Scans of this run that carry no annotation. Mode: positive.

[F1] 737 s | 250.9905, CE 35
180.1180: 6%, 205.0703: 5%, 208.8905: 10%, 209.9174: 8%, 222.9267: 6%, 232.8762: 43%, 235.0102: 100%, 236.0308: 3%, 243.1879: 3%

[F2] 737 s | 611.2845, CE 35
195.0848: 14%, 196.1133: 5%, 236.1556: 7%, 237.2223: 4%, 365.2692: 4%, 366.2425: 12%, 367.2695: 3%, 368.1994: 4%, 369.2795: 9%, 397.2444: 40%, 398.2081: 89%, 399.3068: 21%, 436.2396: 7%, 437.1841: 13%, 448.2097: 42%, 449.1940: 100%, 450.2079: 21%, 578.2678: 29%, 579.3382: 8%, 592.4548: 4%, 593.4008: 3%

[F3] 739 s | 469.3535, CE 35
235.1212: 12%, 307.1335: 12%, 321.7205: 5%, 335.0436: 22%, 337.9686: 5%, 350.9437: 100%, 354.0120: 5%, 366.0209: 5%, 374.1330: 4%, 376.9318: 8%, 382.7676: 4%, 397.0925: 7%, 404.8869: 6%, 408.7352: 4%, 412.3631: 5%, 413.3274: 6%, 415.1850: 4%, 416.8608: 5%, 423.0183: 51%, 424.1141: 29%, 425.0836: 7%, 425.6890: 4%, 428.2163: 12%, 441.8933: 9%, 450.9517: 33%, 451.9682: 8%, 452.9787: 10%, 454.9387: 6%

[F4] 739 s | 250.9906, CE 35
173.2037: 3%, 174.0853: 5%, 180.0832: 5%, 205.0963: 5%, 207.1679: 3%, 208.8809: 9%, 209.9150: 9%, 222.8820: 7%, 233.0937: 29%, 235.0029: 100%, 236.0254: 4%, 243.0606: 5%

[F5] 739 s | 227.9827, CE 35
166.0551: 8%, 182.0612: 10%, 184.1268: 5%, 186.9368: 100%, 204.9596: 4%, 207.0974: 7%, 209.2511: 4%, 210.0763: 7%, 216.2319: 3%, 218.8044: 6%

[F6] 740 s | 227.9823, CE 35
165.9793: 10%, 182.0393: 13%, 183.9901: 7%, 186.9022: 100%, 200.1648: 6%, 205.0432: 6%, 207.0742: 15%, 210.2534: 9%

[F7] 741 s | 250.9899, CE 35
136.1077: 5%, 174.2244: 5%, 205.0880: 5%, 207.1007: 4%, 209.0998: 7%, 210.0701: 7%, 222.8766: 7%, 227.8293: 3%, 232.9832: 29%, 235.0110: 100%, 243.1192: 4%

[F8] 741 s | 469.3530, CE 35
289.1682: 4%, 295.3425: 4%, 303.2267: 11%, 306.7418: 15%, 322.9584: 9%, 333.1161: 9%, 335.2192: 6%, 336.1202: 6%, 339.2274: 7%, 350.9431: 100%, 368.9671: 6%, 381.2119: 4%, 395.8958: 6%, 403.0197: 4%, 406.0675: 5%, 418.0105: 8%, 423.0402: 48%, 423.9071: 11%, 427.9793: 30%, 429.9706: 5%, 439.9677: 4%, 441.7157: 8%, 445.8416: 9%, 446.7616: 4%, 448.8157: 8%, 450.8576: 20%, 452.0656: 10%, 454.0421: 7%

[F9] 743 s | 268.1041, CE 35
136.0889: 100%

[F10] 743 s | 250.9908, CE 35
136.1755: 4%, 174.1829: 5%, 180.0664: 5%, 205.0290: 4%, 209.0197: 9%, 209.9964: 5%, 222.8214: 4%, 227.0033: 4%, 232.2530: 5%, 232.9943: 24%, 234.9036: 100%, 243.0169: 6%

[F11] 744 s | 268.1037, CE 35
136.0975: 100%

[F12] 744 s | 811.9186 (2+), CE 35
666.5232: 12%, 680.2728: 43%, 681.0509: 17%, 722.9130: 12%, 723.5668: 6%, 728.5332: 4%, 736.8495: 100%, 737.5516: 29%, 788.5346: 20%, 793.6562: 9%, 802.2474: 9%, 995.4400: 4%, 1065.4854: 4%, 1066.4564: 7%, 1164.6152: 9%, 1165.5546: 15%, 1166.5242: 5%, 1222.6138: 7%

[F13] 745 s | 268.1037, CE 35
136.0739: 100%

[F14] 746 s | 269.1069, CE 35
136.0816: 91%, 137.0955: 100%

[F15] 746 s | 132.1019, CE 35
86.1144: 100%

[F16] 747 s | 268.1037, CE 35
136.1153: 100%

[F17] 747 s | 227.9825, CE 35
116.0979: 4%, 166.1348: 8%, 181.9899: 16%, 184.1791: 10%, 185.1514: 5%, 186.9767: 100%, 200.2215: 4%, 205.1607: 11%, 207.1377: 7%, 210.1633: 11%, 211.1036: 3%, 211.9212: 6%, 212.9357: 4%, 215.8168: 4%

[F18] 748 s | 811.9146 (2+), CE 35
666.2132: 9%, 667.0648: 6%, 679.9306: 10%, 680.6296: 41%, 722.7990: 9%, 723.5555: 7%, 728.0784: 5%, 736.9855: 100%, 738.0714: 9%, 788.4946: 17%, 789.3121: 4%, 793.6014: 9%, 801.8913: 3%, 802.5386: 3%, 1065.4553: 4%, 1066.5322: 6%, 1164.6436: 8%, 1165.5952: 15%, 1166.5062: 5%, 1221.7437: 3%, 1222.5470: 5%, 1223.5980: 3%

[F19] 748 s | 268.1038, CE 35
136.1040: 100%

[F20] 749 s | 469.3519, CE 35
182.1588: 5%, 254.1880: 5%, 270.2391: 6%, 304.7675: 9%, 311.2610: 6%, 335.2552: 7%, 338.1924: 11%, 350.9146: 100%, 353.2019: 8%, 357.1013: 7%, 369.0628: 5%, 376.7004: 11%, 379.2139: 11%, 382.8582: 15%, 409.1579: 5%, 424.0555: 21%, 424.8589: 8%, 425.7419: 6%, 427.9731: 34%, 433.0360: 6%, 433.8629: 5%, 437.1732: 11%, 446.3563: 6%, 446.9734: 6%, 450.9621: 45%, 452.0645: 6%, 453.0034: 16%, 455.0735: 7%

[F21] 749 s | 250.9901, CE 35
166.1973: 5%, 173.1036: 3%, 174.0395: 8%, 180.1965: 3%, 207.0100: 6%, 208.9810: 8%, 209.9344: 8%, 222.9585: 6%, 233.1093: 34%, 234.9085: 100%, 236.0074: 4%, 243.2814: 8%

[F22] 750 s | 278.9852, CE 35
149.1181: 24%, 177.0932: 3%, 193.1588: 29%, 201.0274: 7%, 205.0501: 40%, 207.1266: 11%, 208.9889: 7%, 215.0746: 4%, 220.9782: 21%, 233.0816: 25%, 234.9478: 45%, 236.2041: 3%, 237.7628: 100%, 243.2386: 8%, 251.0624: 10%, 252.8289: 9%, 260.8691: 58%, 263.0055: 53%, 270.1280: 3%

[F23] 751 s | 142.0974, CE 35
98.0656: 100%, 113.9872: 8%, 133.0374: 13%

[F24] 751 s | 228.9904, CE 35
74.0311: 7%, 88.0734: 19%, 113.0489: 9%, 126.0399: 7%, 129.0316: 7%, 130.0367: 4%, 139.1736: 5%, 146.9574: 8%, 155.1877: 12%, 157.0068: 17%, 158.8735: 7%, 166.9904: 43%, 170.0038: 8%, 173.0944: 7%, 183.0010: 100%, 185.0894: 14%, 186.9550: 28%, 187.9384: 51%, 196.8829: 8%, 199.0556: 6%, 200.9691: 12%, 206.0074: 10%, 207.9450: 9%, 210.1297: 9%, 211.0834: 93%, 212.9965: 12%, 214.0663: 14%, 219.9640: 16%

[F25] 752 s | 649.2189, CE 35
269.0117: 28%, 284.9203: 49%, 286.0134: 17%, 306.8093: 27%, 327.1047: 27%, 340.9143: 39%, 364.4488: 100%, 395.0864: 11%, 413.1464: 43%, 427.1083: 30%, 432.0233: 6%, 438.1138: 8%, 501.1397: 52%, 502.1294: 31%, 514.2314: 6%, 518.4091: 8%, 575.6097: 21%, 602.8584: 31%, 612.8644: 29%, 623.6156: 35%, 632.3264: 36%, 634.3065: 20%, 639.3868: 41%

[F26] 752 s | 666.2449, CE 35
284.9688: 4%, 307.0037: 4%, 327.0270: 6%, 342.9744: 4%, 364.8402: 4%, 366.8978: 7%, 427.0935: 5%, 428.0709: 6%, 429.1611: 6%, 440.7993: 4%, 442.2280: 4%, 458.6732: 23%, 459.2847: 11%, 474.4748: 4%, 478.1129: 4%, 516.7383: 40%, 518.1952: 8%, 519.1944: 5%, 558.6960: 5%, 567.0534: 4%, 584.1834: 5%, 613.5295: 9%, 630.5092: 4%, 631.1594: 8%, 648.7519: 100%, 650.0844: 8%, 651.1295: 39%, 652.0849: 24%

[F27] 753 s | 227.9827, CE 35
88.1035: 4%, 140.1786: 4%, 165.9978: 6%, 172.0536: 3%, 175.0830: 3%, 181.9796: 13%, 183.9855: 11%, 185.0307: 4%, 186.9675: 100%, 193.0274: 3%, 204.9873: 9%, 207.1452: 10%, 209.1399: 5%, 210.1262: 14%, 215.9952: 7%

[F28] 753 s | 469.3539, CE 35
307.2388: 17%, 321.3789: 12%, 322.0894: 18%, 335.1021: 46%, 351.1045: 100%, 353.1281: 13%, 356.8554: 18%, 369.0669: 26%, 374.2462: 32%, 377.7557: 16%, 401.8102: 22%, 405.4839: 14%, 407.0666: 26%, 410.1024: 15%, 417.8557: 15%, 422.9511: 63%, 423.9867: 33%, 425.5141: 18%, 427.8669: 85%, 429.0136: 16%, 437.0957: 19%, 441.7261: 29%, 447.4911: 35%, 451.0244: 84%, 452.1258: 21%, 453.1383: 30%, 453.8597: 32%, 454.6564: 22%

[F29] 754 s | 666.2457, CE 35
210.0859: 5%, 306.9688: 5%, 309.3018: 6%, 342.6761: 6%, 364.7126: 16%, 368.8655: 3%, 428.0052: 5%, 429.0923: 6%, 429.9419: 4%, 443.7850: 3%, 458.6541: 17%, 460.5117: 4%, 474.8344: 6%, 507.7854: 5%, 516.7081: 25%, 517.7471: 6%, 518.6293: 4%, 570.6198: 8%, 600.7622: 5%, 604.4312: 4%, 619.6475: 4%, 620.9385: 5%, 630.9263: 13%, 648.6597: 100%, 649.8295: 7%, 651.0602: 60%, 651.9449: 8%, 657.9138: 3%

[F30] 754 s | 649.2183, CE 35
268.2045: 8%, 273.7382: 20%, 283.9257: 13%, 304.9100: 20%, 330.2373: 27%, 353.0158: 14%, 365.1326: 54%, 383.9363: 18%, 393.1340: 46%, 404.2716: 11%, 417.1047: 29%, 418.4854: 13%, 427.0125: 50%, 485.0433: 9%, 501.2119: 100%, 513.0751: 22%, 516.7526: 43%, 529.0398: 8%, 533.2206: 13%, 544.0908: 13%, 558.9114: 18%, 593.2602: 10%, 602.7548: 21%, 614.0559: 48%, 624.4975: 42%, 630.9765: 45%, 631.9513: 36%, 641.2603: 17%

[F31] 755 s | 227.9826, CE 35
156.0827: 5%, 166.1488: 7%, 172.2166: 3%, 181.9546: 15%, 184.0654: 7%, 186.9558: 100%, 204.9734: 6%, 207.0779: 5%, 210.0352: 10%

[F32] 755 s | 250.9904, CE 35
174.2211: 5%, 180.1255: 5%, 205.0722: 5%, 206.9823: 4%, 209.0867: 6%, 210.0944: 8%, 222.9838: 5%, 232.1370: 4%, 232.9482: 41%, 234.9045: 100%, 235.8871: 4%

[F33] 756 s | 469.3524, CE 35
253.3185: 16%, 306.9451: 14%, 307.8664: 11%, 310.7432: 8%, 335.0377: 36%, 335.9351: 18%, 337.1443: 18%, 350.8712: 25%, 352.0004: 12%, 364.9614: 8%, 366.2085: 10%, 366.8096: 12%, 376.8433: 22%, 378.1126: 26%, 382.3633: 9%, 394.6572: 18%, 414.1929: 11%, 423.0676: 44%, 424.1472: 28%, 425.1104: 64%, 428.1538: 40%, 440.9883: 65%, 441.9234: 12%, 446.1160: 26%, 447.0812: 10%, 450.9394: 100%, 452.1631: 39%, 453.2734: 53%

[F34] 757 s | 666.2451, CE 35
254.8001: 14%, 353.1137: 10%, 370.1406: 16%, 401.6625: 13%, 411.4993: 10%, 424.9962: 13%, 427.1183: 19%, 428.1977: 23%, 429.1065: 9%, 445.7153: 9%, 463.4546: 8%, 501.1678: 17%, 505.5934: 9%, 516.4582: 20%, 518.0018: 26%, 519.1379: 8%, 524.6370: 18%, 558.2079: 23%, 575.2281: 12%, 577.9072: 16%, 612.1595: 15%, 616.1238: 13%, 620.4965: 18%, 624.5449: 9%, 631.0686: 14%, 633.9721: 9%, 648.8302: 37%, 650.9388: 100%

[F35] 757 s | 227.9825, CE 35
155.9280: 4%, 166.0617: 4%, 182.0701: 11%, 184.1121: 6%, 186.9617: 100%, 204.9351: 6%, 207.0129: 4%, 210.1937: 7%, 212.1727: 4%

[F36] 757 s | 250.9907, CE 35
136.1428: 5%, 166.1246: 3%, 174.0857: 7%, 204.9513: 5%, 206.8756: 4%, 208.9379: 9%, 209.9875: 8%, 222.9802: 6%, 227.0828: 3%, 232.2807: 5%, 233.0921: 31%, 234.8959: 100%, 243.1282: 5%

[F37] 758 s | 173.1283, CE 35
58.9977: 4%, 99.0684: 7%, 115.0047: 3%, 117.1410: 8%, 127.0888: 16%, 130.0575: 4%, 131.1071: 15%, 132.0417: 100%, 142.9442: 15%, 145.1185: 10%, 155.0893: 22%, 156.0693: 6%, 160.9137: 8%

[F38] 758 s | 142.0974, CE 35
97.9786: 100%, 114.0793: 7%, 132.9421: 3%

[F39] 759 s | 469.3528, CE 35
285.0021: 24%, 333.0925: 17%, 334.8315: 46%, 338.1265: 15%, 351.0411: 31%, 352.9096: 16%, 377.0963: 34%, 378.0151: 26%, 378.8979: 21%, 383.1313: 16%, 387.7231: 17%, 402.8714: 25%, 407.0858: 16%, 415.3679: 46%, 423.0704: 49%, 424.0222: 100%, 425.0457: 30%, 427.2644: 27%, 428.0836: 55%, 433.1649: 29%, 444.3101: 17%, 445.8484: 25%, 451.2365: 55%, 452.1497: 15%, 453.2441: 49%, 455.0302: 22%, 459.7336: 16%, 460.3650: 22%

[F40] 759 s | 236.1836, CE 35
151.0289: 8%, 166.1785: 100%, 221.1471: 4%

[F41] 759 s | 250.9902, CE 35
136.1437: 5%, 174.1360: 7%, 180.1832: 6%, 204.8084: 7%, 206.9622: 5%, 208.9706: 9%, 209.9463: 9%, 223.1772: 5%, 227.9547: 3%, 232.2249: 6%, 233.0676: 36%, 234.8895: 100%, 241.2889: 4%

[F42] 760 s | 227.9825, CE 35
166.0571: 5%, 177.0699: 3%, 181.9779: 10%, 183.9047: 4%, 187.0126: 100%, 205.0063: 14%, 207.0791: 4%, 209.8888: 6%

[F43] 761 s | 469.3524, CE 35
271.1737: 22%, 307.7865: 16%, 333.1122: 36%, 335.1124: 67%, 336.3068: 18%, 337.0723: 28%, 338.1585: 13%, 351.0061: 62%, 356.0324: 19%, 376.7187: 35%, 378.6874: 27%, 388.0905: 25%, 393.3353: 20%, 403.1898: 21%, 404.1681: 20%, 407.0721: 16%, 409.7397: 13%, 413.2289: 15%, 422.3062: 17%, 423.0952: 65%, 424.1968: 34%, 427.8740: 79%, 450.6797: 19%, 451.2909: 100%, 452.0112: 21%, 452.8345: 54%, 454.0723: 42%, 454.9572: 45%

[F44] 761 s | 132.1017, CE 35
86.1159: 100%

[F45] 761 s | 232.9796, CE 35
191.8746: 100%, 209.8697: 15%, 218.0689: 13%

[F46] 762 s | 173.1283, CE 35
99.0534: 8%, 116.9840: 7%, 127.0613: 24%, 131.9901: 100%, 141.0751: 4%, 142.9072: 17%, 145.0572: 12%, 149.9006: 5%, 155.1108: 20%, 156.1610: 7%

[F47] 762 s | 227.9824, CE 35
166.0319: 4%, 177.0630: 4%, 182.0587: 8%, 184.0698: 6%, 187.0321: 100%, 204.8711: 9%, 210.1546: 7%

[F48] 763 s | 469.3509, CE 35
307.0068: 20%, 335.0761: 54%, 337.3300: 73%, 338.3123: 33%, 352.8867: 18%, 354.2609: 22%, 369.3221: 29%, 370.9586: 18%, 376.9306: 22%, 379.2211: 24%, 381.4713: 31%, 386.2390: 30%, 395.3269: 34%, 406.2303: 18%, 423.0156: 100%, 423.8832: 46%, 425.0784: 36%, 427.8465: 72%, 433.0300: 23%, 437.7805: 20%, 438.8976: 29%, 442.0955: 53%, 445.7128: 36%, 450.8500: 85%, 451.7629: 47%, 453.1118: 37%, 454.8072: 32%, 460.6868: 33%

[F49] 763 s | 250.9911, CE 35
136.1297: 7%, 174.0837: 6%, 180.1573: 4%, 205.0023: 6%, 207.0212: 6%, 208.9518: 13%, 210.0963: 9%, 223.0080: 6%, 232.2593: 17%, 233.0996: 36%, 234.9602: 100%

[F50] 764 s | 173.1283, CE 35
59.0905: 5%, 99.0910: 7%, 127.0450: 15%, 132.0870: 100%, 143.0473: 12%, 145.1405: 12%, 155.1192: 26%, 156.1672: 7%, 161.1787: 10%

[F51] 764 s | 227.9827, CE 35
166.1140: 4%, 182.0303: 10%, 184.0358: 4%, 186.9488: 100%, 205.0317: 13%, 207.0534: 5%, 210.0734: 4%, 215.8310: 4%

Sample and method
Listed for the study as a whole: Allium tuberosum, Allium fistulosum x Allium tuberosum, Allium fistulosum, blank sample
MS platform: LTQ-FT (Thermo Fisher Scientific)
Run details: organism: Allium fistulosum; tissue: leaf; cultivar: Nissatonegi
Data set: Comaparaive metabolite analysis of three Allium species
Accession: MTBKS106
